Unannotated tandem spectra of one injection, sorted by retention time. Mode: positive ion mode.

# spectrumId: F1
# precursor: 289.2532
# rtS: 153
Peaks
289.2498,76%; 272.2247,4%; 271.2405,8%; 254.2229,5%
205.1582,20%; 177.1274,6%; 173.1352,2%; 163.1111,100%
149.0909,7%; 135.0802,80%; 121.0633,6%; 121.0285,2%
107.0491,36%; 77.0445,2%; 57.0718,3%

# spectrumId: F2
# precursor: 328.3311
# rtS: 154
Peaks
311.3299,2%; 311.2938,41%; 311.2553,2%; 311.2163,9%
310.3428,10%; 310.3080,100%; 293.2418,3%; 293.2147,4%
293.1893,3%; 292.3179,3%; 292.2891,5%; 280.2987,7%
270.2715,7%; 251.9996,4%; 234.0394,3%; 153.0678,3%
135.1181,3%; 100.0766,3%; 88.1119,4%; 83.0873,3%
69.0710,3%; 59.0635,52%

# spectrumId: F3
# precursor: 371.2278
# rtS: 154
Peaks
371.2256,100%; 354.3394,2%; 354.3195,1%; 354.3009,1%
353.3621,6%; 353.3332,2%; 326.3120,5%; 326.2963,1%
270.2864,1%; 270.2763,2%; 259.1830,1%; 221.0826,3%
147.0626,1%; 129.0562,1%; 127.0741,1%; 111.0410,2%
110.9752,1%; 102.1263,4%; 88.1144,2%; 59.0725,1%
59.0626,8%

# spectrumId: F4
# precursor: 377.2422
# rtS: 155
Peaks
377.2417,100%; 360.3065,2%; 342.3041,1%; 336.2829,1%
336.1890,14%; 334.1639,1%; 321.1942,5%; 316.9774,1%
295.2010,1%; 294.1592,4%; 294.1180,1%; 261.0489,5%
256.9665,32%; 230.2588,4%; 217.0624,1%; 217.0466,3%
149.0222,2%; 99.0907,1%; 59.0596,2%

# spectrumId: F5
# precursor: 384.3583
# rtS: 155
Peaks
367.3647,51%; 367.3280,36%; 367.3127,11%; 367.2701,29%
367.2408,14%; 366.3571,11%; 366.3449,25%; 366.2936,14%
349.3004,14%; 331.2945,10%; 324.2813,14%; 302.1457,100%
300.9605,10%; 288.9272,13%; 270.2825,12%; 262.1861,60%
261.1870,18%; 258.1728,12%; 258.1595,14%; 135.0759,34%
81.0719,10%; 59.0625,69%

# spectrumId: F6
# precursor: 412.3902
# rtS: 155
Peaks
412.3894,100%; 395.3679,1%; 395.3202,1%; 395.2781,3%
395.2493,3%; 394.3442,1%; 377.3718,3%; 377.3502,4%
377.3293,6%; 377.2827,5%; 376.3430,5%; 371.2244,32%
354.3514,1%; 354.3301,1%; 353.2695,2%; 336.3257,7%
111.1169,2%; 100.1140,2%; 88.1190,1%; 88.1097,1%
74.1023,1%; 59.0625,27%

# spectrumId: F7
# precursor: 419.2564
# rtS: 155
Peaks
419.2553,100%; 401.3542,3%; 384.3448,4%; 384.3227,4%
378.1297,2%; 345.1512,5%; 221.1350,2%; 149.0236,5%
88.1095,2%; 71.0912,1%; 59.0687,1%

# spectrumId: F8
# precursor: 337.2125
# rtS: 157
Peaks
337.2127,72%; 310.3185,2%; 279.0886,3%; 59.0630,100%

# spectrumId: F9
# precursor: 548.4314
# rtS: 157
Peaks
531.2723,34%; 461.3980,6%; 279.1627,4%; 270.3148,27%
270.2783,100%; 269.2942,3%; 263.1255,4%; 205.0807,3%
119.0828,3%; 88.1109,2%

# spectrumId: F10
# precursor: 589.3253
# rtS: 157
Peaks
589.3179,100%; 531.3517,5%; 529.2157,14%; 527.2358,3%
527.2196,2%; 427.2155,1%; 59.0613,11%

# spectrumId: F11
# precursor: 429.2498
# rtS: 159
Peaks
412.2103,2%; 383.3343,8%; 383.3138,2%; 371.3752,6%
370.3071,7%; 369.3063,6%; 369.2310,15%; 369.2117,3%
341.1668,2%; 309.2044,10%; 295.1963,100%; 86.0346,4%
85.0297,11%; 59.0632,7%

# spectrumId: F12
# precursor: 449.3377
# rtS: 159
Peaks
449.3386,100%; 432.3275,2%; 402.2452,8%; 386.3436,2%
384.2495,21%; 372.2505,13%; 372.2378,3%; 348.2237,3%
282.1588,7%; 266.1626,38%; 265.1594,15%; 238.1651,10%
237.1717,3%; 223.1406,6%; 222.1269,2%; 196.1164,2%
149.0591,3%; 147.0795,3%; 145.1045,2%; 131.0866,3%
119.0845,4%; 59.0623,26%

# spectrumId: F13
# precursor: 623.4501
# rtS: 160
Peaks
623.4510,100%; 615.4560,1%; 614.9399,16%; 605.4215,1%
563.2658,1%; 563.2068,1%; 563.1854,1%; 525.3580,1%
519.1891,2%; 502.4549,2%; 395.3150,2%; 345.2759,3%
313.3094,1%; 309.1921,2%; 301.1554,1%; 265.1671,2%
199.1365,2%; 177.1087,3%; 133.0856,3%; 89.0589,4%
71.0891,2%; 59.0675,1%

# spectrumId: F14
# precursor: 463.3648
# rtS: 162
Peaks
463.3643,100%; 446.3381,9%; 445.3770,2%; 430.0856,7%
428.3163,3%; 427.1909,2%; 403.2712,1%; 403.2401,1%
403.2163,19%; 381.3199,6%; 376.2599,1%; 353.1452,2%
342.0168,6%; 301.1306,9%; 185.1626,2%; 143.1483,3%
88.1133,12%; 59.0644,4%

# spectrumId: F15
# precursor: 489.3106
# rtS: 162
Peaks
489.3123,100%; 472.3447,4%; 431.2760,3%; 429.2778,20%
429.2545,52%; 429.2342,27%; 428.2856,3%; 369.2313,11%
309.2164,6%; 309.2083,9%; 295.1954,44%; 59.0626,14%

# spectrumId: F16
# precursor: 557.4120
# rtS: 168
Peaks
557.4146,100%; 549.3980,1%; 548.8978,22%; 540.3940,1%
497.2379,1%; 436.7714,1%; 428.2640,1%; 372.2308,1%
371.2213,1%; 357.3378,1%; 313.3104,2%; 301.1406,1%
279.0935,2%; 265.1644,1%; 221.1392,2%; 199.1251,1%
177.1110,3%; 155.0967,1%; 133.0859,5%; 117.0927,1%
89.0606,3%; 59.0620,1%

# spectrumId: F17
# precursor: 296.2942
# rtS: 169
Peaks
296.2957,28%; 279.1609,21%; 205.0865,18%; 149.0235,100%
121.0288,3%

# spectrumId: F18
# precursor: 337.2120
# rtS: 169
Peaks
337.2131,78%; 279.1011,3%; 59.0631,100%

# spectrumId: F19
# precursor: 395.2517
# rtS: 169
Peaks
378.2681,58%; 378.2579,43%; 377.3699,9%; 377.2657,26%
377.2205,17%; 321.2264,16%; 321.2185,43%; 321.2039,100%
312.1828,8%; 296.2975,8%; 273.1902,51%; 177.1276,29%
163.1127,17%; 151.0816,5%; 149.0588,86%; 147.0810,21%
140.1357,16%; 135.0799,31%; 121.0278,28%; 59.0669,10%
58.0679,20%

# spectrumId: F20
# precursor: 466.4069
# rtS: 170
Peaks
464.8465,2%; 448.3185,48%; 423.2872,5%; 392.2933,13%
312.3261,53%; 294.3157,100%; 155.0096,3%

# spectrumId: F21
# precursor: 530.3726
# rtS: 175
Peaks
530.3760,62%; 513.3409,43%; 495.4238,4%; 439.2739,100%
411.2798,5%; 383.2140,20%; 337.2029,4%; 309.1322,26%
263.1354,5%; 263.1213,9%; 256.2939,4%; 253.0709,30%
235.0572,11%; 225.0877,7%; 209.0753,5%; 207.0663,11%
191.0763,3%; 181.0508,16%; 179.0722,4%; 163.0752,3%
161.0599,5%; 151.0745,2%

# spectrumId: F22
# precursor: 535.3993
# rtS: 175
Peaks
535.3984,7%; 257.3037,100%; 256.3002,98%

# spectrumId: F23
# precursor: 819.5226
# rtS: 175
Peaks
819.5301,100%; 811.5591,13%; 811.0475,2%; 811.0125,73%
653.3507,3%; 634.5565,9%; 519.2507,4%; 341.2062,4%
291.2233,2%; 256.2976,2%

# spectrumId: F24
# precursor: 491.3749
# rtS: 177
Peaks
491.3755,100%; 483.3641,4%; 482.8589,42%; 474.3409,13%
474.3178,5%; 474.2815,5%; 455.2716,5%; 448.2938,17%
431.3333,3%; 418.2561,4%; 404.3365,3%; 390.2675,3%
362.2286,8%; 362.2027,3%; 313.3098,4%; 309.1837,4%
265.1584,5%; 177.1111,5%; 155.0976,3%; 133.0888,11%
89.0625,6%; 57.0723,3%

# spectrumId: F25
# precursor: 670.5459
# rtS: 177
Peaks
670.5404,100%; 653.5248,7%; 653.3990,3%; 653.3665,3%
652.4162,3%; 610.3021,3%; 610.2794,6%; 608.2686,5%
608.2256,3%; 515.3323,2%; 489.2687,2%; 485.3180,3%
363.3153,3%; 280.2915,1%; 257.3133,1%; 257.2997,1%
257.2431,6%; 256.3018,48%; 234.2104,2%

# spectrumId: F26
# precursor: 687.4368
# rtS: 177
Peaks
687.4461,100%; 679.4388,5%; 678.9317,98%; 670.4313,2%
625.2588,2%; 615.8675,4%; 615.8366,4%; 607.3530,2%
391.2999,2%; 291.2345,2%; 291.2240,2%; 256.2991,4%
247.2005,3%

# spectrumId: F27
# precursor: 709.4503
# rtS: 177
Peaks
709.4573,100%; 702.7941,3%; 701.4454,13%; 700.9430,100%
685.3030,3%; 649.2224,2%; 637.8849,6%; 565.3127,3%
379.2846,4%; 291.2278,5%; 257.3030,3%; 256.2945,8%
247.2009,3%; 165.0940,5%; 133.0842,3%; 121.0639,2%
71.0885,2%

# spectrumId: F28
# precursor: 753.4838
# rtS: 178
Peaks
753.4803,100%; 745.4787,3%; 744.9689,80%; 736.4583,3%
697.3855,4%; 681.9026,4%; 565.2524,2%; 345.1334,2%
291.2329,7%; 256.3061,2%; 256.2958,2%; 247.2058,5%
209.1233,2%; 133.0792,2%

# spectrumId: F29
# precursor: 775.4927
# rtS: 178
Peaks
775.5029,100%; 773.0205,4%; 767.5051,10%; 767.4757,4%
767.0144,19%; 766.9821,91%; 703.9312,4%; 703.9089,6%
419.2540,7%; 379.2763,2%; 301.0990,3%; 291.2375,9%
247.2104,11%; 121.0629,3%

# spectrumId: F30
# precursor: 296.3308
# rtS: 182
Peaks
296.3311,42%; 279.1588,23%; 205.0849,19%; 149.0230,100%
121.0278,3%

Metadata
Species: Mus musculus
Material: sciatic nerve
Time: 24 weeks of age
Treatment: high-fat diet, diet reversed to control
Strain: C57BL/6
Data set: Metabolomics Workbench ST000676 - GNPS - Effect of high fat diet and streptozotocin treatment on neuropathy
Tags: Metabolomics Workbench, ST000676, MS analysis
